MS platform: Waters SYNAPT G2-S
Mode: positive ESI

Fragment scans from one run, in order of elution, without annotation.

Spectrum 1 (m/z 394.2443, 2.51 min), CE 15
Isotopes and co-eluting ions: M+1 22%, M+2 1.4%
MZ: [394.247,332.128,314.140,301.088,274.102,273.114,260.088,259.082,237.078,235.150,230.090,221.080,220.107,219.058,217.083,215.062,214.063,213.095,190.137,189.057,188.082,177.123,176.998,174.055,173.059,147.121,147.080,145.100,144.044,135.108,130.068,128.082,126.951,125.022,121.078,116.048]
rel_int: [0.09,0.13,0.08,0.08,0.07,0.09,0.35,1.00,0.09,0.09,0.17,0.46,0.17,0.08,0.10,0.07,0.33,0.12,0.08,0.12,0.38,0.07,0.09,0.07,0.13,0.07,0.09,0.09,0.16,0.10,0.19,0.10,0.07,0.07,0.08,0.08]

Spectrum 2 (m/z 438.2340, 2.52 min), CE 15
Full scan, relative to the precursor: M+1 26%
MZ: [382.471,313.091,296.195,283.095,281.162,279.015,266.103,265.148,265.138,263.125,262.968,247.130,246.116,235.156,229.083,220.110,196.093,188.030,182.051,180.105,176.116,176.074,170.046,164.124,157.087,152.000,144.048,144.044,143.048,142.980,136.088,133.101,123.080,119.060,115.958,107.087]
rel_int: [0.29,0.37,0.38,0.26,0.36,0.35,0.28,0.67,0.71,1.00,0.33,0.64,0.36,0.76,0.25,0.75,0.27,0.36,0.31,0.25,0.65,0.25,0.23,0.35,0.39,0.50,0.39,0.53,0.23,0.31,0.34,0.33,0.31,0.40,0.27,0.24]

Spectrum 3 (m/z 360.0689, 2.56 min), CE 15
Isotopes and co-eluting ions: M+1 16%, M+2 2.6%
MZ: [343.134,301.119,284.322,283.112,283.104,274.123,273.121,271.106,255.113,253.098,247.079,245.132,241.094,240.086,239.087,237.101,227.117,227.084,214.107,213.960,213.104,212.095,200.094,199.126,199.118,199.089,198.085,187.127,187.077,184.102,171.094,170.081,128.060,126.971,125.061,105.068]
rel_int: [0.28,0.48,0.33,0.32,0.39,0.44,0.64,0.53,0.93,0.34,0.25,0.27,0.51,0.30,0.31,0.26,0.65,0.42,0.50,0.29,1.00,0.41,0.63,0.46,0.38,0.61,0.33,0.23,0.25,0.39,0.23,0.56,0.23,0.26,0.24,0.26]

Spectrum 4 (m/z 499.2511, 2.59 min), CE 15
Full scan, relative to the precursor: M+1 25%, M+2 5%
MZ: [499.251,466.958,370.084,324.223,324.153,323.218,323.150,323.132,314.094,308.089,294.149,293.082,272.110,257.082,254.040,248.020,245.113,235.083,230.013,229.046,228.997,224.157,211.030,209.030,197.996,184.975,183.112,180.993,175.005,171.099,165.095,159.011,151.996,151.956,139.040,115.972]
rel_int: [0.47,0.17,0.08,0.18,0.07,1.00,0.07,0.06,0.06,0.07,0.11,0.09,0.06,0.07,0.06,0.07,0.07,0.07,0.09,0.08,0.07,0.06,0.08,0.08,0.08,0.12,0.06,0.07,0.10,0.07,0.06,0.14,0.07,0.07,0.09,0.08]

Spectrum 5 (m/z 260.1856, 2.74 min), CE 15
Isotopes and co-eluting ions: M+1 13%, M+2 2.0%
MZ: [233.109,228.071,218.201,218.086,217.100,216.080,206.120,202.083,201.114,200.130,199.089,191.107,189.010,184.122,183.116,180.091,179.982,177.052,172.109,168.076,167.082,161.979,159.080,158.074,156.088,154.064,149.027,148.056,147.081,140.052,132.975,132.036,121.064,119.085,117.071,107.085]
rel_int: [0.30,0.19,0.33,0.70,0.23,0.25,0.26,0.19,0.33,0.19,0.29,0.61,0.29,0.22,1.00,0.66,0.63,0.20,0.24,0.29,0.57,0.29,0.35,0.77,0.32,0.34,0.19,0.41,0.41,0.24,0.39,0.32,0.19,0.30,0.19,0.28]

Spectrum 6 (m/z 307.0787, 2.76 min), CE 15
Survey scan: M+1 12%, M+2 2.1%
MZ: [290.342,288.030,283.137,283.119,278.177,274.846,274.111,269.844,267.302,262.927,242.200,226.970,222.886,221.077,216.185,208.949,206.849,199.024,188.946,173.063,170.109,169.100,166.084,165.023,163.006,162.996,148.013,147.984,147.012,139.993,122.090,116.914,110.134,107.986,106.080,105.891]
rel_int: [0.15,0.09,0.11,0.10,0.21,0.10,0.09,0.14,0.17,0.16,0.13,0.31,0.10,0.09,0.13,0.12,0.11,0.37,0.10,0.08,0.10,0.08,0.11,0.14,0.39,0.15,0.10,1.00,0.18,0.09,0.10,0.10,0.10,0.09,0.11,0.08]

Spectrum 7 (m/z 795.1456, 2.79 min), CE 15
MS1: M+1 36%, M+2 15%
MZ: [559.103,513.207,513.049,512.067,512.057,511.058,511.050,433.059,409.046,405.000,404.003,403.000,385.993,385.003,384.988,366.981,341.000,277.042,259.026,249.872,244.976,232.945,232.941,227.970,226.969,196.976,164.011,163.007,152.987,147.987,147.980]
rel_int: [0.05,0.11,0.10,0.20,0.14,1.00,0.52,0.05,0.04,0.10,0.17,0.63,0.06,0.05,0.27,0.04,0.20,0.07,0.10,0.08,0.09,0.22,0.12,0.08,0.81,0.05,0.07,0.53,0.43,0.05,0.06]

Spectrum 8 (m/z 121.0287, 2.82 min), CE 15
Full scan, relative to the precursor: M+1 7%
MZ: [121.029,119.030,117.937,115.121,115.053,114.099,113.921,112.979,108.050,107.943,107.070,105.065,104.949,104.905,103.137,102.990,100.105]
rel_int: [1.00,0.30,0.17,0.17,0.27,0.19,0.27,0.37,0.20,0.22,0.16,0.15,0.16,0.24,0.22,0.16,0.18]

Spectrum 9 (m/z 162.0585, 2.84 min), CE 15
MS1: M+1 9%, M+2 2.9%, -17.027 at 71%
MZ: [147.078,145.063,144.045,136.074,107.075,105.004]
rel_int: [1.00,0.79,0.79,0.96,0.83,0.58]

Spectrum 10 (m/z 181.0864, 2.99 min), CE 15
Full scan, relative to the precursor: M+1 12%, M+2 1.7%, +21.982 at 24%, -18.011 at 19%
MZ: [181.085,165.069,157.058,154.076,141.068,139.053,130.062,125.026,122.056,100.956]
rel_int: [0.59,0.47,0.69,0.66,0.47,0.62,0.72,1.00,0.62,0.47]

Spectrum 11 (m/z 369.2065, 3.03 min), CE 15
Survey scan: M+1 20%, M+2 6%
MZ: [369.207,348.217,332.117,324.335,320.164,309.077,291.118,286.963,286.054,276.785,265.077,263.941,256.103,253.881,251.092,240.096,211.111,206.990,201.052,195.110,194.121,193.088,191.090,185.115,181.054,179.142,176.110,174.015,165.077,163.995,163.109,162.999,130.067,121.066,116.059,100.076]
rel_int: [1.00,0.04,0.04,0.04,0.04,0.05,0.04,0.07,0.07,0.04,0.04,0.04,0.04,0.04,0.05,0.06,0.09,0.04,0.08,0.04,0.04,0.04,0.04,0.05,0.04,0.06,0.04,0.04,0.11,0.10,0.07,0.09,0.04,0.04,0.04,0.05]

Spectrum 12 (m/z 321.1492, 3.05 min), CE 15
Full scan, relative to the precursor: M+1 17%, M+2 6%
MZ: [250.875,239.773,222.053,216.019,215.070,201.051,200.911,196.097,196.014,193.890,183.981,179.109,179.034,178.979,178.081,175.093,173.098,172.001,166.006,163.075,159.049,158.992,150.014,147.081,146.060,144.092,144.058,137.094,136.076,136.047,135.092,134.988,127.021,116.974,109.027,107.088]
rel_int: [0.93,0.42,0.80,0.35,0.50,0.35,0.87,0.53,0.40,0.43,0.35,0.67,0.57,0.50,0.52,0.38,0.43,0.38,0.40,0.55,0.38,0.43,0.38,1.00,0.35,0.63,0.75,0.37,0.35,0.40,0.55,0.37,0.83,0.45,0.33,0.68]

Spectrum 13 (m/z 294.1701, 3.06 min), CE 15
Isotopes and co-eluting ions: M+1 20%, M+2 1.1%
MZ: [277.094,270.129,246.137,235.030,226.129,207.953,207.098,199.027,195.116,195.091,191.064,191.031,189.098,177.971,176.874,174.134,173.096,171.857,168.057,167.921,159.982,157.016,152.989,151.108,149.051,146.059,141.184,137.045,136.113,131.053,129.074,128.071,120.083,105.072,104.060,103.057]
rel_int: [0.24,0.30,0.32,0.25,0.25,0.38,0.25,0.27,0.27,0.25,0.24,0.23,1.00,0.27,0.25,0.24,0.30,0.22,0.42,0.25,0.22,0.23,0.25,0.23,0.65,0.24,0.32,0.22,0.25,0.24,0.32,0.33,0.55,0.31,0.38,0.27]

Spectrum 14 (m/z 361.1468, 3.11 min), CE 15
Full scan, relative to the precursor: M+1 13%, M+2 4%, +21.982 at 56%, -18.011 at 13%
MZ: [361.148,338.000,333.195,305.064,302.119,301.034,297.050,296.933,287.033,285.188,284.223,281.018,280.066,257.922,254.803,248.054,225.865,219.082,217.095,210.931,208.136,205.046,199.154,191.091,189.990,187.073,187.061,187.034,184.990,184.096,181.054,166.005,160.113,153.040,147.080,139.973]
rel_int: [1.00,0.47,0.21,0.28,0.41,0.39,0.20,0.23,0.22,0.32,0.22,0.17,0.24,0.25,0.27,0.24,0.29,0.26,0.22,0.28,0.25,0.27,0.25,0.17,0.19,0.21,0.20,0.17,0.26,0.17,0.19,0.25,0.28,0.19,0.20,0.16]

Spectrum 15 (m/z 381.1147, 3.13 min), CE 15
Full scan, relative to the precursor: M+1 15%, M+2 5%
MZ: [367.136,341.851,313.116,309.187,305.104,304.158,296.019,289.161,281.077,263.112,259.132,253.030,251.088,243.081,213.061,207.100,207.064,203.069,196.872,195.116,192.064,182.044,176.069,175.077,174.091,170.071,161.057,154.989,147.082,145.101,133.067,132.901,122.990,116.060,107.083,105.069]
rel_int: [0.27,0.31,0.23,0.28,0.49,1.00,0.23,0.27,0.22,0.26,0.23,0.42,0.33,0.27,0.22,0.85,0.27,0.32,0.32,0.22,0.27,0.22,0.33,0.33,0.24,0.23,0.35,0.21,0.29,0.57,0.25,0.23,0.27,0.22,0.40,0.42]

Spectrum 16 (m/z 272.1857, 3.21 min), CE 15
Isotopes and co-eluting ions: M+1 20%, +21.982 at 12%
MZ: [257.074,244.087,233.016,231.068,213.062,211.110,193.108,185.098,181.063,167.083,165.071,165.056,162.115,159.118,157.131,155.088,155.083,153.075,152.063,151.003,150.973,148.087,143.087,143.082,142.079,139.040,135.027,131.083,130.071,129.069,127.056,121.988,119.084,117.071,113.057,110.976]
rel_int: [0.38,0.51,0.44,0.37,0.38,0.37,0.35,0.48,0.59,0.52,0.89,0.51,0.42,0.85,0.72,0.53,0.67,0.68,0.54,0.54,0.40,0.37,0.46,0.40,0.78,0.42,0.44,0.72,0.56,0.45,0.52,0.40,0.46,1.00,0.40,0.57]

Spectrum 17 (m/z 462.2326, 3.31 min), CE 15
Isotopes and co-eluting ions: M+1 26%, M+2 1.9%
MZ: [462.231,454.732,446.153,444.225,432.418,411.800,403.129,378.092,348.078,343.103,341.090,340.737,304.162,302.123,299.117,289.142,288.123,287.127,285.110,274.021,270.174,266.025,244.118,233.161,227.130,214.129,209.084,208.051,207.070,189.060,157.102,155.001,154.069,141.076,140.068,124.959]
rel_int: [1.00,0.13,0.16,0.24,0.12,0.14,0.15,0.17,0.14,0.13,0.20,0.23,0.16,0.21,0.16,0.17,0.15,0.23,0.20,0.13,0.13,0.21,0.15,0.12,0.30,0.25,0.16,0.13,0.19,0.20,0.15,0.13,0.17,0.13,0.39,0.20]

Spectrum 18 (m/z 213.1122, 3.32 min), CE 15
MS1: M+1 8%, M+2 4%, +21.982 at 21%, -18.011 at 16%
MZ: [205.216,205.123,189.058,184.075,183.077,183.070,172.081,171.079,170.061,168.078,165.022,159.077,158.075,155.080,155.073,150.035,147.009,143.989,143.075,138.126,136.933,131.044,128.067,122.013,117.061,116.062,115.054,105.074]
rel_int: [0.11,0.13,0.21,1.00,0.18,0.13,0.11,0.14,0.11,0.11,0.20,0.19,0.17,0.18,0.15,0.21,0.13,0.13,0.13,0.11,0.11,0.14,0.38,0.12,0.18,0.13,0.13,0.17]

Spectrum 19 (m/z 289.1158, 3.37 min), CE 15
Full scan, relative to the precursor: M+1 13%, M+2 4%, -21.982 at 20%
MZ: [289.112,277.213,270.171,269.819,249.771,247.112,227.893,225.191,214.983,214.761,212.870,211.868,211.075,210.940,202.083,201.102,197.998,196.216,193.052,186.097,184.072,182.107,171.030,166.932,163.208,160.041,147.154,145.105,130.977,128.063,119.864,116.138,115.053,114.991,110.977,105.068]
rel_int: [1.00,0.13,0.18,0.16,0.16,0.17,0.14,0.24,0.13,0.16,0.14,0.23,0.16,0.22,0.14,0.49,0.13,0.21,0.20,0.13,0.16,0.15,0.16,0.15,0.15,0.13,0.15,0.16,0.22,0.14,0.19,0.19,0.13,0.16,0.25,0.32]

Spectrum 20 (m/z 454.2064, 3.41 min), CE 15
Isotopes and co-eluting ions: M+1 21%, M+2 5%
MZ: [413.265,413.163,374.199,292.805,291.024,288.087,280.096,279.117,278.180,277.039,275.161,275.042,273.079,271.995,261.137,260.052,257.120,236.105,197.919,197.111,190.005,181.987,180.105,169.050,166.064,164.029,162.018,161.097,143.087,141.125,135.080,133.069,131.050,121.068,105.072,101.109]
rel_int: [0.31,0.22,0.20,0.17,0.23,0.24,0.25,0.20,1.00,0.16,0.27,0.25,0.36,0.30,0.18,0.28,0.17,0.26,0.21,0.28,0.17,0.19,0.17,0.32,0.18,0.16,0.23,0.17,0.17,0.20,0.19,0.21,0.32,0.54,0.16,0.21]

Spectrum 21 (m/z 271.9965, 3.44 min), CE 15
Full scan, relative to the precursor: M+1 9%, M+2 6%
MZ: [256.321,221.970,213.109,212.110,211.122,208.035,193.054,193.044,192.042,189.025,187.011,185.999,185.100,183.098,179.002,173.928,170.034,164.103,163.993,155.188,155.050,146.057,133.985,132.905,131.086,131.016,130.898,130.076,130.052,130.047,129.075,129.066,125.937,123.009,121.068,111.962]
rel_int: [0.22,0.15,0.13,0.24,0.19,0.38,1.00,0.24,0.14,0.20,0.26,0.22,0.21,0.46,0.15,0.15,0.13,0.15,0.16,0.13,0.19,0.22,0.20,0.14,0.18,0.13,0.16,0.23,0.19,0.44,0.24,0.16,0.35,0.18,0.20,0.13]

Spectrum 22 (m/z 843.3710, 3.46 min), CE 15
MZ: [843.371,830.380,828.319,823.438,812.113,783.184,777.316,758.139,754.128,751.089,744.000,743.895,706.489,701.727,663.404,600.473,596.623,559.188,550.248,519.153,517.626,496.236,490.068,478.869,469.181,446.961,394.154,374.939,350.157,315.131,265.037,232.090,177.123,159.090,148.078,120.079]
rel_int: [1.00,0.46,0.22,0.19,0.18,0.21,0.28,0.27,0.24,0.48,0.21,0.24,0.25,0.30,0.21,0.52,0.19,0.23,0.31,0.35,0.22,0.20,0.21,0.28,0.18,0.24,0.18,0.18,0.18,0.40,0.20,0.24,0.23,0.22,0.17,0.25]

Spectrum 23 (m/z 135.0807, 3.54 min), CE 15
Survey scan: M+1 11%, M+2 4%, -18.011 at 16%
MZ: [107.048]
rel_int: [1.00]

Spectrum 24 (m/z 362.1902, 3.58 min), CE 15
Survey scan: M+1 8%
MZ: [362.189,336.383,323.076,320.140,301.182,301.041,283.034,258.063,249.166,240.098,239.045,220.030,210.023,208.004,204.024,198.024,197.996,194.923,193.963,192.117,184.984,182.084,182.020,170.057,168.101,168.024,166.088,161.095,157.103,152.070,141.066,131.084,124.078,115.055,111.084,100.969]
rel_int: [1.00,0.30,0.13,0.13,0.17,0.19,0.18,0.12,0.12,0.14,0.17,0.11,0.60,0.38,0.24,0.14,0.11,0.12,0.11,0.11,0.14,0.20,0.14,0.11,0.14,0.11,0.27,0.13,0.12,0.13,0.12,0.12,0.13,0.20,0.12,0.15]

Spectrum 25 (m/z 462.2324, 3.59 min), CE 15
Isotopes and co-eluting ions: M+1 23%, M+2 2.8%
MZ: [462.237,462.229,444.767,444.220,438.841,437.412,434.932,423.157,375.105,343.134,341.134,305.160,299.117,289.145,289.136,287.208,287.060,287.052,286.203,260.937,246.171,231.938,218.199,218.119,186.061,180.100,179.034,176.029,170.061,167.081,164.024,153.019,152.031,141.001,121.105,121.029]
rel_int: [1.00,0.99,0.23,0.28,0.26,0.39,0.28,0.25,0.61,0.25,0.35,0.26,0.29,0.64,0.23,0.39,0.31,0.54,0.37,0.27,0.27,0.35,0.29,0.24,0.30,0.44,0.23,0.26,0.31,0.45,0.29,0.30,0.26,0.25,0.25,0.56]

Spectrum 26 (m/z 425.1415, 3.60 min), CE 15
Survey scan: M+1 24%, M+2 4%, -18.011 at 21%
MZ: [416.477,398.218,385.145,381.689,377.143,331.155,327.370,326.096,279.091,278.143,277.080,253.142,252.126,251.128,249.150,248.133,247.128,238.115,235.066,233.934,233.153,217.016,205.160,203.109,193.120,165.055,160.079,151.117,149.131,149.098,147.041,137.093,133.102,118.065,115.053,104.062]
rel_int: [0.52,0.56,0.36,0.28,0.28,0.25,0.33,0.31,0.35,0.24,0.36,0.87,0.37,1.00,0.76,0.27,0.37,0.32,0.32,0.31,0.35,0.26,0.24,0.31,0.34,0.44,0.25,0.36,0.29,0.25,0.26,0.44,0.38,0.26,0.38,0.36]

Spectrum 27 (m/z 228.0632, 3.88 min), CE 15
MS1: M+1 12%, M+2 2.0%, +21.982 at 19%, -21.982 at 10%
MZ: [214.124,209.064,203.142,186.103,185.094,184.941,176.072,174.065,171.860,167.915,166.931,159.079,157.101,149.906,148.919,145.055,141.960,141.073,131.087,128.066,128.048,122.062,104.061]
rel_int: [0.42,0.36,0.38,0.36,0.58,0.47,0.73,0.42,0.69,0.60,0.40,0.69,0.64,0.36,0.38,0.71,0.42,0.49,0.58,0.42,1.00,0.36,0.31]

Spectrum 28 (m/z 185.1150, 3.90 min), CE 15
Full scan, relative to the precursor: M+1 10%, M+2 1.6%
MZ: [182.063,169.796,167.074,164.957,161.074,159.972,159.104,148.150,145.063,144.088,141.908,141.150,141.067,141.012,137.828,129.828,129.069,129.024,128.066,128.058,126.878,120.010,118.126,117.071,114.017,105.001,103.978,102.955,100.954]
rel_int: [1.00,0.30,0.36,0.36,0.38,0.49,0.57,0.60,0.43,0.49,0.51,0.28,0.26,0.28,0.30,0.66,0.49,0.42,0.47,0.59,0.36,0.26,0.74,0.43,0.45,0.64,0.55,0.26,0.26]

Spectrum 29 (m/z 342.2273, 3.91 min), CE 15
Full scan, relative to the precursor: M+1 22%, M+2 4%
MZ: [342.232,305.055,299.097,286.128,285.004,284.848,281.830,273.070,266.872,227.174,224.272,212.897,207.073,199.179,197.028,186.142,183.110,180.094,177.971,172.090,168.105,157.034,154.052,152.065,151.987,148.004,145.033,141.015,140.115,137.096,136.075,132.972,130.076,122.037,113.032,109.105]
rel_int: [0.50,0.89,0.75,0.55,0.48,0.48,0.50,0.66,0.59,0.64,0.70,0.50,0.48,1.00,0.52,0.50,0.64,0.95,0.55,0.50,0.52,0.68,0.80,0.68,0.54,0.59,0.48,0.91,0.59,0.55,0.77,0.64,0.64,0.50,0.52,0.98]

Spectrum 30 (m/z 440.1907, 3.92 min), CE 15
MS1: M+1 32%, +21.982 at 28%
MZ: [407.131,382.081,365.122,325.087,314.015,292.075,265.082,264.160,260.015,242.056,240.051,231.103,223.199,223.095,221.120,207.100,204.109,203.781,203.108,189.090,185.099,180.105,175.077,173.964,166.061,165.055,153.053,147.044,138.099,135.122,133.100,123.080,119.049,117.032,113.023,105.035]
rel_int: [0.07,0.10,0.17,0.07,0.07,0.07,0.09,0.63,0.08,0.08,0.13,0.19,0.07,0.25,0.11,0.34,0.07,0.10,0.28,0.26,0.08,0.09,0.11,0.07,0.12,1.00,0.15,0.15,0.10,0.07,0.12,0.10,0.10,0.08,0.07,0.18]

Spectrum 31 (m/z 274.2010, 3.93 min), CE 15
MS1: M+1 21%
MZ: [219.800,195.912,194.084,191.943,190.090,181.875,175.967,169.051,155.026,154.024,153.019,152.065,151.923,149.909,148.050,147.045,144.055,133.911,119.050,112.010]
rel_int: [0.05,0.05,0.05,0.08,0.04,0.05,0.07,0.08,0.04,0.14,1.00,0.05,0.05,0.04,0.06,0.21,0.05,0.08,0.09,0.05]

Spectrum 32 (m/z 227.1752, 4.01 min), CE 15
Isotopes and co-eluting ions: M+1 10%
MZ: [201.166,183.094,183.087,170.081,168.092,168.058,167.082,156.069,149.906,147.048,127.931,105.068]
rel_int: [0.59,0.65,0.27,0.38,0.38,0.38,0.51,0.51,1.00,0.41,0.41,0.41]

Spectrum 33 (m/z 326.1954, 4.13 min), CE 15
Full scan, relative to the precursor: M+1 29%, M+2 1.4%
MZ: [273.147,251.148,250.896,243.066,241.086,238.068,237.154,227.879,211.868,209.875,209.866,209.049,203.093,197.080,183.066,181.054,177.100,172.223,170.994,170.092,169.100,166.934,166.081,162.093,156.978,154.024,153.129,153.023,142.968,136.050,127.992,114.890,113.962,112.045,111.047,107.049]
rel_int: [0.30,0.30,0.29,0.28,0.30,0.36,0.42,0.50,0.41,0.57,0.38,1.00,0.32,0.75,0.34,0.46,0.33,0.66,0.33,0.38,0.32,0.28,0.29,0.32,0.57,0.39,0.33,0.53,0.56,0.54,0.35,0.33,0.50,0.28,0.28,0.48]

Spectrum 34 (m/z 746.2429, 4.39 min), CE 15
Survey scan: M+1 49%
MZ: [577.113,576.114,403.089,401.088,400.083,383.075,382.070,364.165,356.091,327.082,326.078,313.071,311.089,310.087,308.069,298.085,295.060,293.086,292.324,292.082,292.073,285.079,284.069,279.069,267.063,266.061,261.057,227.061,224.051,209.047,206.041,190.045,147.997,139.956,135.119,107.084]
rel_int: [0.17,0.22,0.58,1.00,0.45,0.20,0.17,0.18,0.27,0.26,0.22,0.16,0.18,0.92,0.19,0.14,0.17,0.16,0.17,0.35,0.42,0.51,0.38,0.37,0.31,0.47,0.14,0.35,0.39,0.44,0.24,0.26,0.20,0.18,0.59,0.15]

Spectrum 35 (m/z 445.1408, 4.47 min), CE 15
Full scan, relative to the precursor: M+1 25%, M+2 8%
MZ: [380.081,330.117,321.067,315.076,312.110,287.094,283.115,282.059,278.285,273.116,273.111,273.103,261.059,245.116,243.113,235.101,233.123,228.930,227.097,207.119,190.080,189.088,184.915,178.045,177.020,170.971,162.068,159.044,156.889,153.130,148.949,147.995,144.960,138.066,133.103,112.990]
rel_int: [0.30,0.31,0.32,0.34,0.32,0.30,0.23,0.24,0.25,0.45,0.90,1.00,0.25,0.33,0.27,0.38,0.27,0.24,0.35,0.23,0.25,0.29,0.24,0.25,0.26,0.33,0.23,0.42,0.24,0.57,0.36,0.44,0.34,0.28,0.45,0.24]

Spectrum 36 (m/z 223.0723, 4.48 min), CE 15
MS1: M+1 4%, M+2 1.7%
MZ: [191.025,183.036,167.918,163.042,161.970,159.080,155.993,149.904,140.965,140.923,137.062,122.950,119.084,115.044,114.950,106.064]
rel_int: [0.51,0.98,0.93,0.58,0.77,0.51,0.47,1.00,0.37,0.39,0.84,0.67,0.33,0.51,0.58,0.47]

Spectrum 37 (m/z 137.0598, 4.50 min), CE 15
MZ: [137.057,131.147,119.944,116.861,115.992,115.053,110.111,109.938,100.991]
rel_int: [0.56,0.28,1.00,0.33,0.46,0.64,0.54,0.66,0.94]

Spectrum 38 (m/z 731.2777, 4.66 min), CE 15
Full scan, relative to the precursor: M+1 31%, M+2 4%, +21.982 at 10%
MZ: [686.130,669.101,655.290,634.667,597.020,578.757,561.144,545.922,495.010,494.599,488.504,444.503,441.493,391.138,386.117,385.116,385.108,369.153,339.119,326.775,326.097,325.094,323.062,322.082,317.063,297.104,283.112,279.720,278.737,269.112,260.065,239.090,232.093,210.090,191.071,110.973]
rel_int: [0.17,0.28,0.20,0.25,0.47,0.26,0.27,0.17,0.18,0.17,0.23,0.31,0.25,0.23,0.41,1.00,0.28,0.27,0.46,0.17,0.34,0.25,0.25,0.17,0.17,0.23,0.20,0.17,0.36,0.27,0.21,0.18,0.19,0.23,0.68,0.21]

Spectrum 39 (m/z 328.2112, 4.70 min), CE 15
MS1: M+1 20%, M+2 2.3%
MZ: [328.213,319.026,316.879,316.078,315.922,311.718,307.015,306.182,296.805,287.834,287.117,283.236,278.722,271.170,269.141,268.135,268.063,251.247,229.871,227.882,226.924,211.871,209.879,209.872,176.084,169.165,166.895,159.085,158.053,150.055,148.076,146.059,135.040,123.024,107.087,101.063]
rel_int: [0.72,0.37,1.00,0.20,0.27,0.34,0.52,0.20,0.22,0.23,0.28,0.25,0.22,0.25,0.39,0.24,0.28,0.19,0.28,0.44,0.22,0.35,0.28,0.99,0.39,0.38,0.28,0.23,0.20,0.18,0.23,0.18,0.31,0.29,0.28,0.18]

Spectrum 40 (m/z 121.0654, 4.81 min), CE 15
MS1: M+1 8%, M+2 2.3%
MZ: [120.348]
rel_int: [1.00]
